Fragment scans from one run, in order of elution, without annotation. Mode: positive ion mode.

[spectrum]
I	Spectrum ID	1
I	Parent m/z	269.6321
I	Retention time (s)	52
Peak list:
(110.0715) 999
(111.0741) 64
(116.0367) 37
(122.0686) 31
(127.0857) 149
(128.0957) 35
(138.0646) 104
(156.0751) 60
(161.1071) 33
(166.0599) 196
(178.1315) 116
(181.1089) 56
(200.0270) 31
(223.1544) 183
(224.1660) 41
(233.1471) 39
(234.1275) 108
(251.1558) 141
(253.0928) 130
(253.1629) 30
(254.0968) 54

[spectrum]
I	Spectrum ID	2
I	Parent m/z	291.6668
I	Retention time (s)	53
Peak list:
(95.0876) 91
(96.0652) 79
(96.9395) 112
(106.0738) 93
(109.0723) 79
(110.0723) 119
(112.0867) 458
(113.9592) 83
(115.0896) 119
(115.9605) 999
(116.0646) 112
(117.0730) 93
(117.9668) 93
(125.9698) 125
(127.0870) 441
(127.9748) 140
(131.9705) 151
(132.9877) 91
(133.9750) 165
(143.0813) 81
(157.0981) 129
(161.0639) 119
(162.9750) 104
(165.1257) 93
(168.8631) 81
(169.1024) 157
(174.9794) 85
(175.0963) 91
(184.8755) 91
(188.8693) 85
(193.9803) 102
(202.8748) 102
(206.8600) 138
(239.1664) 136
(252.9878) 98
(254.2020) 91

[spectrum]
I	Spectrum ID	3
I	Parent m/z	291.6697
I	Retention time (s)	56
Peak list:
(95.0636) 159
(98.0600) 121
(104.0634) 169
(112.0505) 134
(113.0778) 255
(114.0988) 116
(115.9580) 999
(116.9718) 121
(127.0857) 156
(129.1000) 116
(133.9685) 623
(161.0958) 116
(164.9861) 177
(169.1320) 151
(169.9662) 134
(173.0954) 298
(183.0440) 119
(185.0968) 227
(190.9115) 116
(197.0985) 192
(197.1277) 124
(205.0642) 172
(208.9814) 119
(212.0790) 124
(217.1033) 114
(222.0899) 116
(226.9162) 124
(227.9717) 151
(231.1264) 121
(232.1337) 111
(232.9184) 141
(239.1458) 189
(240.1477) 161
(243.9735) 172
(249.1650) 144
(287.1689) 119

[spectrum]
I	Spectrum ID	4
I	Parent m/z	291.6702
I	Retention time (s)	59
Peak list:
(110.0687) 140
(114.9654) 166
(115.0849) 140
(115.9629) 999
(116.0807) 226
(127.0860) 250
(129.9771) 94
(133.9713) 272
(139.0589) 78
(142.9695) 82
(145.9894) 112
(152.8648) 114
(154.0159) 80
(159.9779) 114
(161.9094) 102
(162.0976) 94
(167.0214) 110
(169.1075) 154
(169.1343) 312
(173.0915) 477
(176.9821) 92
(185.0997) 118
(198.1285) 108
(206.0313) 88
(207.9637) 104
(209.9507) 114
(227.9497) 116
(239.1446) 206
(240.1767) 78
(247.1096) 92
(247.8874) 96
(249.8813) 92
(256.1780) 282
(263.1569) 112
(266.1630) 156
(274.1967) 92

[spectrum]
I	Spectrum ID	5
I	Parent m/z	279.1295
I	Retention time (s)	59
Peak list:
(95.0485) 48
(95.0906) 41
(100.1161) 35
(109.9713) 40
(114.0550) 41
(115.9732) 35
(116.0723) 343
(119.0475) 361
(121.0607) 52
(126.9883) 51
(128.9619) 38
(132.9570) 45
(136.0475) 43
(136.0755) 999
(137.0797) 134
(146.0555) 34
(147.0456) 43
(149.0194) 66
(152.0752) 42
(157.0617) 34
(165.9541) 34
(166.9792) 31
(169.9151) 40
(171.9226) 49
(172.9922) 34
(176.9865) 49
(180.9083) 57
(184.8800) 35
(188.9214) 31
(189.1322) 35
(196.8663) 33
(208.9190) 32
(227.1040) 37
(234.0271) 34
(254.1035) 44
(276.8409) 34

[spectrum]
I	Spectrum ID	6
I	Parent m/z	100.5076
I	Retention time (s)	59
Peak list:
(98.9826) 999

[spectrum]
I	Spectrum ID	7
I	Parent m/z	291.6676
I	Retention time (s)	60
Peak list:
(115.9604) 999
(116.0690) 205
(127.0929) 304
(128.0948) 109
(133.0167) 109
(133.9679) 330
(137.0690) 188
(140.0813) 105
(151.1176) 109
(155.0794) 262
(156.9935) 177
(157.1053) 105
(163.0284) 130
(168.1086) 121
(169.1084) 307
(169.1301) 207
(173.0880) 335
(180.9791) 132
(184.9482) 107
(185.1117) 151
(189.9933) 158
(197.1200) 142
(204.8434) 118
(207.9630) 118
(207.9962) 112
(214.1547) 102
(215.1032) 112
(226.9259) 114
(227.9551) 225
(234.1383) 116
(239.1508) 585
(250.9788) 214
(252.9814) 128
(256.1931) 146
(257.1699) 123
(263.1568) 279

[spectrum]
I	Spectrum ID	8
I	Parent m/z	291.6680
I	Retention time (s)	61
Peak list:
(113.9889) 215
(115.0851) 293
(115.9594) 999
(116.0650) 206
(120.0823) 140
(127.0867) 578
(131.1143) 162
(131.9984) 165
(133.9703) 728
(139.1281) 299
(151.9783) 140
(155.0840) 352
(166.0746) 145
(167.0923) 142
(169.1285) 276
(173.0915) 458
(173.1318) 140
(185.1149) 254
(195.0524) 167
(197.0989) 220
(197.1258) 449
(198.9661) 156
(207.0099) 142
(214.1475) 181
(220.9369) 162
(225.8461) 142
(227.9654) 254
(239.1472) 977
(246.9468) 159
(256.1658) 352
(256.1953) 170
(256.2426) 148
(263.1684) 184
(267.1588) 145
(270.1480) 229
(275.0982) 151

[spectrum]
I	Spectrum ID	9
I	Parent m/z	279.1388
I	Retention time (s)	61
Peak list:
(95.0506) 40
(97.9672) 59
(107.0556) 47
(108.9791) 31
(110.0743) 40
(113.9644) 71
(114.0592) 34
(114.9764) 40
(116.0688) 343
(118.0686) 57
(119.0486) 249
(120.0489) 34
(121.0646) 47
(136.0758) 999
(137.0743) 47
(137.9624) 30
(138.1058) 34
(149.0225) 68
(165.0181) 31
(166.9812) 35
(167.1278) 30
(170.9117) 71
(184.9257) 42
(193.9280) 78
(198.9134) 42
(211.9472) 39
(214.9097) 31

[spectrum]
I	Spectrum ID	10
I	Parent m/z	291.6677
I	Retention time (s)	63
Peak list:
(113.9647) 238
(115.9619) 999
(116.0699) 449
(127.0858) 962
(130.9808) 232
(131.9743) 148
(133.9683) 529
(140.0900) 136
(146.9811) 148
(151.9768) 136
(155.0896) 201
(160.9611) 142
(170.1516) 136
(173.0928) 875
(174.0919) 198
(197.1015) 269
(208.9789) 152
(210.9065) 164
(211.8012) 173
(215.1299) 213
(227.9597) 418
(230.9349) 152
(239.1420) 213
(239.1728) 309
(240.1648) 152
(240.8353) 173
(250.8825) 294
(250.9684) 368
(256.1838) 179
(260.8581) 164
(261.1550) 158
(273.1928) 145
(279.1520) 158
(286.8459) 173

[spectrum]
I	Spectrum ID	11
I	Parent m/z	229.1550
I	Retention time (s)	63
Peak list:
(97.9737) 330
(100.9298) 217
(100.9477) 105
(101.0670) 399
(101.9662) 113
(102.9463) 99
(113.9641) 228
(116.0716) 999
(117.9802) 107
(118.9422) 261
(118.9666) 471
(119.9527) 173
(124.0940) 116
(124.9627) 138
(128.0928) 99
(128.9612) 190
(129.9721) 215
(130.9621) 151
(131.9791) 105
(135.9527) 220
(138.9848) 124
(148.9164) 234
(150.9934) 129
(152.0343) 154
(152.1393) 113
(155.9846) 228
(168.9216) 99
(170.9106) 286
(179.9173) 105
(180.9070) 281
(181.0616) 149
(182.9137) 102
(194.0307) 135
(198.9686) 96
(201.8690) 116
(218.0987) 96

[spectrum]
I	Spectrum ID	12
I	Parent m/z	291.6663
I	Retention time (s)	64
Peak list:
(111.9735) 144
(112.0580) 128
(112.0924) 159
(114.9620) 135
(115.0859) 414
(115.9583) 999
(116.0707) 178
(127.0854) 792
(127.9955) 183
(128.0685) 258
(133.9727) 401
(140.0700) 130
(147.0729) 138
(155.0858) 258
(159.0968) 141
(164.8720) 149
(169.1341) 385
(173.0980) 457
(196.1456) 151
(197.1035) 181
(197.1261) 202
(206.8728) 130
(206.9780) 199
(209.9434) 260
(219.9562) 162
(225.9871) 167
(234.0396) 133
(235.8396) 141
(239.1521) 327
(240.1478) 128
(250.9719) 202
(253.1616) 146
(256.1717) 276
(262.9062) 154
(266.1840) 178
(272.8688) 138

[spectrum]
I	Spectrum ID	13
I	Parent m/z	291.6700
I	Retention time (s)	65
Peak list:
(112.0854) 221
(113.0694) 208
(113.0913) 135
(113.9632) 226
(114.9617) 189
(115.9611) 929
(116.0675) 140
(117.9631) 150
(127.0876) 363
(133.9722) 132
(155.0796) 164
(155.1081) 135
(157.1063) 148
(157.9472) 169
(169.1373) 288
(170.1209) 135
(173.0907) 350
(185.1090) 125
(197.1243) 309
(208.9825) 158
(209.9426) 127
(211.9463) 174
(214.9127) 127
(215.1200) 164
(223.1375) 138
(224.9802) 122
(227.9716) 223
(229.9662) 192
(232.1418) 130
(239.1511) 999
(252.9630) 145
(256.1819) 138
(263.1636) 164
(271.1331) 135
(279.1495) 166
(285.1943) 145

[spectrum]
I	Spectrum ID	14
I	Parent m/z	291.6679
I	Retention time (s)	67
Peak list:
(112.0880) 170
(115.9592) 999
(116.0697) 205
(116.9643) 101
(118.0653) 80
(124.0859) 125
(127.0842) 209
(130.0666) 87
(131.0435) 75
(131.9299) 97
(133.9707) 200
(150.9756) 82
(156.0812) 82
(159.9217) 85
(159.9514) 80
(160.9533) 92
(162.9499) 97
(168.8602) 102
(169.1099) 219
(172.8570) 83
(173.0944) 170
(180.0937) 89
(185.0046) 83
(185.1030) 135
(187.8821) 111
(187.9336) 85
(197.0983) 78
(197.1314) 118
(206.8840) 76
(206.9767) 235
(220.0913) 96
(225.8763) 90
(239.1497) 348
(240.8309) 80
(242.0106) 87
(247.0882) 80

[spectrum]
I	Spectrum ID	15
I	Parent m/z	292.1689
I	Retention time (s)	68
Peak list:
(97.9726) 66
(98.0652) 83
(109.0744) 124
(110.0694) 70
(112.0892) 88
(115.0882) 278
(115.9605) 999
(116.0717) 316
(127.0878) 206
(128.0071) 66
(128.0879) 80
(132.9690) 72
(133.9693) 389
(144.9255) 69
(152.0806) 138
(153.1390) 68
(154.0951) 131
(155.0856) 98
(164.8767) 71
(169.1088) 154
(169.1291) 109
(170.0922) 95
(173.0923) 287
(174.0551) 66
(180.1069) 153
(183.9575) 107
(185.1056) 156
(197.0986) 111
(206.9933) 74
(207.1258) 74
(215.8613) 74
(228.9252) 72
(239.1540) 163
(240.1570) 90
(252.9875) 68
(279.1577) 74

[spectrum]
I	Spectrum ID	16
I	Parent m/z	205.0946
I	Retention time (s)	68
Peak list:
(98.9799) 42
(101.9571) 46
(106.0695) 46
(112.1106) 72
(112.9798) 40
(113.9610) 42
(114.9820) 47
(115.0538) 207
(116.0442) 45
(116.0648) 68
(116.9644) 36
(117.0582) 254
(117.0805) 76
(118.0654) 999
(118.9371) 54
(119.0680) 121
(126.1003) 36
(130.0677) 212
(131.0690) 102
(131.9285) 37
(132.0802) 271
(133.0867) 58
(142.0672) 203
(143.0728) 527
(144.0786) 203
(144.9401) 37
(145.0908) 39
(145.1237) 37
(146.0594) 310
(147.0705) 57
(155.0597) 72
(157.9922) 53
(159.0937) 104
(170.0586) 80
(179.0223) 46
(190.9078) 37

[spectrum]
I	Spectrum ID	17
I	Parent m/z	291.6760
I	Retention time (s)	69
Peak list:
(95.0595) 119
(97.0769) 195
(99.0431) 127
(105.0414) 132
(107.0529) 98
(112.0889) 150
(113.0715) 124
(114.9622) 121
(115.0852) 256
(115.9588) 999
(116.0713) 452
(116.9660) 158
(117.9576) 217
(124.0797) 92
(127.0858) 561
(133.9689) 333
(138.0619) 97
(141.0611) 97
(143.0810) 111
(151.9922) 93
(152.0797) 145
(154.0979) 143
(154.9804) 98
(167.9627) 95
(169.1070) 315
(173.0927) 185
(174.8932) 101
(185.1013) 159
(197.1053) 185
(206.9905) 98
(208.9802) 103
(215.1374) 106
(221.9343) 92
(233.1363) 98
(239.1458) 236
(253.1225) 93

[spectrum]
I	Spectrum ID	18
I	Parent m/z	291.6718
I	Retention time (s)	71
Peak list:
(112.0704) 115
(112.0885) 146
(113.9713) 75
(115.0910) 288
(115.9602) 999
(116.0720) 268
(116.9611) 139
(117.1092) 106
(121.0974) 69
(124.0846) 73
(127.0861) 257
(130.1011) 95
(130.9839) 73
(133.9701) 471
(143.0983) 74
(150.9918) 74
(152.0807) 75
(155.1055) 101
(156.9651) 72
(165.9849) 74
(169.1092) 359
(169.9569) 66
(173.0921) 199
(174.0963) 98
(185.1016) 134
(197.1422) 78
(208.8823) 72
(208.9826) 138
(213.0675) 73
(213.8630) 68
(238.1626) 82
(239.1497) 395
(242.1261) 68
(248.8393) 69
(264.8300) 75
(267.3129) 79

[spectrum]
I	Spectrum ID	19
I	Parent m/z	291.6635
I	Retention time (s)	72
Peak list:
(95.0641) 125
(98.0277) 87
(102.0898) 80
(110.0803) 121
(113.9610) 309
(115.0873) 138
(115.9610) 999
(116.0701) 460
(117.9603) 281
(124.0888) 172
(126.9813) 82
(127.0848) 109
(131.9359) 95
(133.9707) 444
(136.9706) 87
(143.0800) 101
(147.0275) 95
(147.0874) 85
(154.0985) 249
(155.0894) 127
(156.0641) 90
(165.0128) 87
(166.9884) 111
(169.1082) 191
(169.1296) 248
(173.0905) 224
(174.0912) 88
(175.0987) 124
(185.0974) 198
(197.0975) 264
(197.1379) 193
(208.9835) 146
(230.9850) 79
(232.1269) 80
(232.8707) 87
(253.1148) 130

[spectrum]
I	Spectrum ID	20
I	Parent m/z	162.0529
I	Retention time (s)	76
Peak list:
(95.9739) 44
(101.9614) 68
(102.0116) 41
(102.9528) 64
(104.0525) 99
(105.0384) 60
(105.0699) 63
(106.0387) 44
(106.0632) 283
(107.0668) 44
(116.0507) 999
(117.0498) 79
(118.9417) 49
(128.9409) 111
(131.0645) 32
(133.0513) 60
(139.9969) 31
(162.0546) 507

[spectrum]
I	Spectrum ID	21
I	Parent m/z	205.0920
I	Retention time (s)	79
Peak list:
(95.9708) 49
(103.0619) 31
(105.0684) 35
(107.0480) 31
(109.9642) 47
(115.0540) 225
(116.0611) 68
(117.0593) 283
(118.0666) 999
(119.0695) 147
(119.0877) 72
(130.0621) 149
(132.0813) 230
(142.0617) 315
(143.0744) 481
(143.1062) 35
(144.0783) 262
(144.9565) 40
(145.0879) 69
(146.0148) 43
(146.0581) 176
(147.0600) 56
(155.0550) 44
(156.0230) 36
(159.0971) 68
(160.9548) 34
(170.0645) 42
(171.0751) 48
(193.9271) 36

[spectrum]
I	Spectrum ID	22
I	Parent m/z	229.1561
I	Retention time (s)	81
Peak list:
(95.0523) 96
(95.0747) 112
(96.9384) 84
(97.0698) 74
(97.9700) 99
(100.9557) 121
(101.0608) 183
(105.0316) 87
(110.0357) 90
(110.0721) 139
(111.0403) 72
(113.9613) 164
(114.0910) 82
(114.9694) 124
(116.0719) 999
(118.9511) 153
(118.9659) 417
(119.9778) 85
(120.9642) 82
(124.9648) 72
(127.9781) 85
(128.9618) 77
(129.0707) 84
(129.9664) 97
(129.9861) 85
(131.9653) 97
(132.0963) 72
(136.9534) 80
(148.9644) 77
(156.0036) 85
(176.9429) 72
(184.9252) 106
(185.8719) 85
(201.0400) 75
(204.9643) 97
(224.8812) 75

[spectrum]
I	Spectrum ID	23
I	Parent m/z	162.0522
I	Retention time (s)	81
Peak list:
(96.9402) 34
(96.9654) 37
(100.9331) 45
(102.0485) 35
(104.0482) 46
(105.0422) 106
(106.0361) 77
(106.0654) 297
(112.9448) 66
(113.9668) 55
(114.9612) 44
(115.9628) 44
(116.0482) 999
(116.0930) 56
(117.0548) 116
(128.9453) 80
(133.0529) 106
(134.0550) 59
(137.0578) 62
(144.0437) 38
(145.0531) 46
(148.0860) 31

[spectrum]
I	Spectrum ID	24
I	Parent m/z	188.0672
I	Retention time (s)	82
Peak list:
(97.9719) 254
(100.9126) 79
(100.9665) 83
(104.0484) 101
(112.9565) 90
(113.9665) 164
(114.9470) 116
(115.0614) 232
(116.0606) 182
(116.9687) 70
(116.9930) 88
(117.0591) 359
(117.9758) 186
(118.0630) 999
(118.9453) 208
(118.9670) 221
(119.9738) 90
(120.9644) 101
(121.9616) 112
(122.9667) 88
(126.9700) 213
(127.9678) 88
(133.0179) 230
(133.9630) 90
(142.0675) 213
(143.0692) 294
(143.1034) 81
(144.0728) 81
(146.0540) 72
(147.0630) 110
(151.0281) 186
(153.0098) 138
(155.0537) 83
(167.9464) 79
(169.0973) 81
(180.9043) 79

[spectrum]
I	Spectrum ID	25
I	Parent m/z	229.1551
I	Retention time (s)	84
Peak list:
(96.9967) 97
(97.9681) 123
(100.9474) 60
(100.9797) 65
(101.0617) 283
(102.0265) 67
(105.0352) 62
(110.0741) 67
(110.0948) 70
(112.0488) 65
(112.1076) 67
(116.0703) 999
(116.9682) 83
(118.9427) 62
(118.9624) 113
(119.9736) 103
(120.9616) 62
(128.9642) 222
(129.0526) 65
(129.0690) 78
(130.9630) 63
(131.9738) 67
(132.9275) 70
(133.9690) 88
(138.0220) 77
(141.9683) 83
(145.9543) 95
(147.0108) 85
(160.0930) 72
(160.9500) 65
(164.9432) 80
(170.9572) 100
(173.0662) 67
(181.9502) 65
(196.8806) 90
(211.9397) 82

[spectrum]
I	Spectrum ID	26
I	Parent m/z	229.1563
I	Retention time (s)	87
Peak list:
(95.0233) 72
(95.0592) 68
(96.9350) 88
(97.0651) 95
(97.9696) 158
(99.9543) 81
(100.9344) 240
(101.0597) 258
(102.9564) 75
(105.0678) 75
(108.9488) 74
(109.9629) 91
(111.0396) 96
(113.9622) 400
(114.9670) 107
(115.9722) 95
(116.0695) 999
(116.1029) 163
(119.9733) 272
(126.9847) 86
(128.9645) 105
(130.9719) 135
(132.9685) 93
(136.1108) 75
(139.0187) 84
(145.9468) 86
(148.9084) 79
(159.9653) 98
(160.9899) 93
(163.9393) 77
(164.9028) 75
(169.0630) 98
(169.1000) 86
(180.9228) 81
(199.1322) 89
(219.8236) 81

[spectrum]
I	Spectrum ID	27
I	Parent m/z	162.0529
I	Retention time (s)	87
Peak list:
(95.0504) 43
(98.9584) 54
(99.9328) 43
(103.0534) 36
(104.0493) 30
(105.0334) 280
(106.0671) 330
(107.0698) 62
(110.9861) 36
(113.9611) 44
(116.0499) 999
(117.0512) 303
(117.0697) 43
(127.8981) 31
(130.0584) 37
(131.9565) 35
(133.0480) 84
(133.9793) 48
(144.0388) 75
(145.0471) 32
(162.0537) 349

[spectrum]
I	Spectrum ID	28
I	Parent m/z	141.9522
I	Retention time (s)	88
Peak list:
(95.0503) 43
(95.9711) 68
(97.9687) 999
(98.9852) 157
(99.9678) 50
(100.9326) 118
(101.9545) 31
(102.0145) 101
(103.0387) 59
(104.0061) 41
(104.0545) 52
(108.9606) 33
(112.9606) 44
(113.9632) 313
(114.9675) 41
(115.9782) 67
(116.9526) 33
(116.9729) 67
(118.9421) 348
(119.9430) 30
(120.0273) 42
(121.9663) 68
(122.0218) 36
(127.9395) 39
(127.9758) 36
(128.9373) 245
(129.9648) 31
(131.9711) 48
(132.9521) 53
(136.9530) 131

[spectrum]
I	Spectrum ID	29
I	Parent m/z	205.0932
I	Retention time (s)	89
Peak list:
(105.0724) 42
(115.0534) 200
(116.0573) 50
(117.0559) 262
(117.0711) 160
(118.0649) 999
(119.0659) 78
(120.0710) 32
(121.9274) 35
(129.0587) 57
(130.0612) 297
(132.0789) 279
(142.0647) 248
(143.0728) 545
(144.0779) 352
(145.0817) 43
(146.0603) 213
(146.0950) 41
(147.0663) 31
(155.0658) 41

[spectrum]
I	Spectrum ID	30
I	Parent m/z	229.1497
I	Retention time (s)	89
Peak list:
(96.9694) 100
(97.9682) 143
(100.0838) 62
(100.9334) 113
(100.9696) 102
(101.0326) 71
(101.0661) 74
(101.9394) 83
(113.9651) 160
(116.0696) 999
(116.9283) 63
(117.0763) 69
(118.9395) 100
(118.9657) 129
(119.9777) 153
(122.9410) 85
(123.8753) 69
(123.9416) 66
(124.9624) 91
(128.1181) 70
(128.9613) 233
(129.0535) 81
(129.9802) 135
(130.9934) 98
(131.9691) 77
(132.9770) 66
(137.9658) 62
(140.0396) 74
(140.9570) 62
(145.9619) 91
(150.9778) 64
(157.9647) 63
(158.9733) 76
(163.0407) 70
(176.9788) 81
(214.0319) 64

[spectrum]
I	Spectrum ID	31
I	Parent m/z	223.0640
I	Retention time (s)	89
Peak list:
(95.9287) 38
(95.9753) 73
(96.9362) 74
(97.9694) 999
(98.9707) 65
(99.9683) 37
(107.0457) 36
(113.9622) 230
(114.9559) 39
(115.9823) 59
(116.9853) 47
(117.9487) 39
(117.9784) 38
(118.9416) 99
(119.0484) 57
(126.9692) 246
(127.9729) 84
(128.0181) 37
(128.9658) 56
(131.0381) 40
(131.9800) 40
(136.9546) 34
(141.9537) 48
(141.9786) 35
(148.9923) 35
(149.0165) 36
(155.9795) 39
(160.9679) 34
(164.9911) 36
(169.0334) 51
(184.9976) 38
(191.0018) 307
(192.0064) 121
(200.9809) 40
(207.0293) 68
(209.0107) 173

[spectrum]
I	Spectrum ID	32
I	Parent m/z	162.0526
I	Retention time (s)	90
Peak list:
(98.9504) 57
(100.9340) 80
(103.0517) 80
(104.0543) 134
(105.0308) 86
(105.0700) 43
(106.0647) 549
(106.0848) 49
(107.0723) 49
(111.0048) 45
(112.9505) 57
(116.0492) 999
(116.1067) 43
(116.9686) 32
(117.0547) 63
(118.9441) 125
(120.9828) 60
(121.0419) 89
(132.9692) 32
(133.0540) 134
(134.0986) 83
(134.1190) 69
(144.0559) 116
(145.0558) 66
(162.0550) 382

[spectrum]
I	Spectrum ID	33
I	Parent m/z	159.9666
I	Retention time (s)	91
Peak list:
(96.9390) 84
(97.0071) 49
(102.0531) 79
(104.0584) 38
(105.0323) 236
(106.0438) 45
(106.0653) 440
(107.0684) 48
(107.9502) 38
(113.9629) 78
(116.0501) 999
(116.9651) 53
(117.0543) 134
(117.9493) 45
(117.9747) 42
(123.9047) 57
(125.9291) 37
(126.9681) 37
(128.9403) 43
(130.9684) 43
(131.0698) 48
(134.0589) 39
(135.0558) 39
(144.0423) 113
(148.9434) 42

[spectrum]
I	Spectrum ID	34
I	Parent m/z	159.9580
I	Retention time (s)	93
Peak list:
(99.9466) 47
(105.0355) 95
(106.0642) 324
(106.9903) 131
(115.0571) 54
(116.0487) 999
(116.9733) 94
(117.0559) 52
(118.9438) 47
(121.0074) 46
(127.9736) 45
(134.0609) 77
(143.0715) 62
(144.0452) 76

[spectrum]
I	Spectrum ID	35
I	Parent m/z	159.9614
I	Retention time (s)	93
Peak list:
(96.9421) 86
(97.0091) 90
(99.0656) 87
(100.9395) 81
(104.0517) 58
(105.0300) 67
(106.0677) 112
(106.9957) 76
(108.0463) 59
(112.9602) 73
(113.9636) 98
(116.0483) 999
(116.9710) 170
(117.0638) 142
(118.9466) 83
(121.9521) 44
(124.9646) 65
(128.9434) 37
(143.8595) 48
(144.0418) 87
(151.9055) 45
(155.0640) 65

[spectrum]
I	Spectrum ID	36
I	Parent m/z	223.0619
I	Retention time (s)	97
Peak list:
(95.9739) 46
(96.9377) 90
(97.9687) 999
(107.0535) 58
(107.0812) 49
(113.9657) 199
(115.9822) 63
(116.9696) 190
(117.9770) 59
(118.0422) 54
(118.9435) 42
(124.8939) 81
(126.9676) 178
(127.9796) 60
(128.0340) 33
(128.9392) 34
(130.9753) 55
(130.9914) 45
(131.9748) 69
(132.9551) 34
(135.9324) 33
(138.9554) 51
(138.9850) 40
(141.9570) 97
(143.9158) 34
(151.0208) 36
(159.0616) 34
(190.9998) 84
(192.0103) 56
(192.9930) 43
(194.0095) 49
(198.9700) 36
(207.0020) 42
(207.0333) 124
(209.0098) 231
(210.0137) 111

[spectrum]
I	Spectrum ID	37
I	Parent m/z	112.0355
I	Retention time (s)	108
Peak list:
(95.9548) 91
(96.0072) 41
(97.9333) 59
(98.9617) 35
(99.9486) 999
(100.9445) 96
(104.9636) 38
(109.9436) 517

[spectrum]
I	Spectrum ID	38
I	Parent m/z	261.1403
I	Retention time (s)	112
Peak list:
(98.0922) 46
(100.0757) 999
(101.0787) 58
(101.0956) 49
(102.0486) 41
(104.0780) 62
(107.0040) 41
(107.0508) 43
(110.0717) 183
(112.0811) 60
(112.1153) 48
(113.0582) 73
(116.9606) 69
(121.9619) 41
(125.9765) 44
(127.9947) 42
(131.0543) 52
(131.0780) 45
(132.9869) 59
(136.0795) 69
(145.9486) 43
(150.9841) 187
(151.9884) 42
(160.9812) 48
(162.1319) 52
(164.9598) 42
(164.9945) 52
(171.0102) 42
(172.9324) 51
(173.9940) 52
(175.0814) 43
(185.0108) 44
(222.9132) 45
(223.0807) 46
(225.0494) 54
(249.8136) 45

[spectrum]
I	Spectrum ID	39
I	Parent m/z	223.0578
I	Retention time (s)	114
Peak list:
(95.9735) 40
(96.9386) 78
(97.9689) 999
(98.9694) 34
(99.9688) 62
(100.9301) 74
(111.9694) 33
(111.9796) 40
(113.9637) 248
(115.9768) 58
(116.9681) 76
(117.9776) 54
(119.0575) 39
(120.9352) 38
(124.8958) 82
(125.9835) 31
(126.9688) 59
(127.9793) 57
(128.9723) 41
(130.9617) 35
(131.0844) 31
(131.9775) 36
(132.9609) 46
(135.0435) 57
(136.9282) 57
(141.9574) 80
(149.0247) 49
(150.9856) 33
(151.0261) 35
(159.9685) 68
(160.9197) 44
(190.9986) 94
(192.0046) 52
(207.0357) 88
(208.0379) 35
(209.0116) 152

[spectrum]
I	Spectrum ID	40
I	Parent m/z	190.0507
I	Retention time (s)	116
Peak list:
(96.9397) 38
(97.9680) 131
(98.9706) 68
(100.9335) 116
(100.9691) 38
(105.0396) 56
(105.9721) 90
(108.9253) 53
(113.0334) 44
(113.9619) 46
(116.0488) 999
(117.0540) 128
(119.1050) 39
(119.9464) 51
(119.9895) 40
(121.9640) 65
(122.9726) 53
(123.9607) 59
(128.9391) 79
(130.9616) 66
(131.0842) 39
(131.8976) 42
(131.9622) 64
(133.0177) 104
(134.0615) 40
(144.0439) 671
(145.0507) 125
(148.9150) 39
(149.0469) 38
(151.0331) 107
(152.0271) 41
(162.0558) 775
(163.0556) 50
(170.9182) 62
(176.9156) 43
(180.9229) 48

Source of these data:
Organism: Penicillium solitum
MS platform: compact
Preparation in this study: Cultures grown on Cheese Curd Agar, extracted with acetonitrile, analysed by LC-MS/MS on a Bruker compact instrument.
Run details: method: LC-MS/MS, Bruker compact; medium: Cheese Curd Agar; extract: acetonitrile; genotype: laeA knockout
Title: 20200304 WT laeA P.solitum extracts
Keywords: fungi, laeA
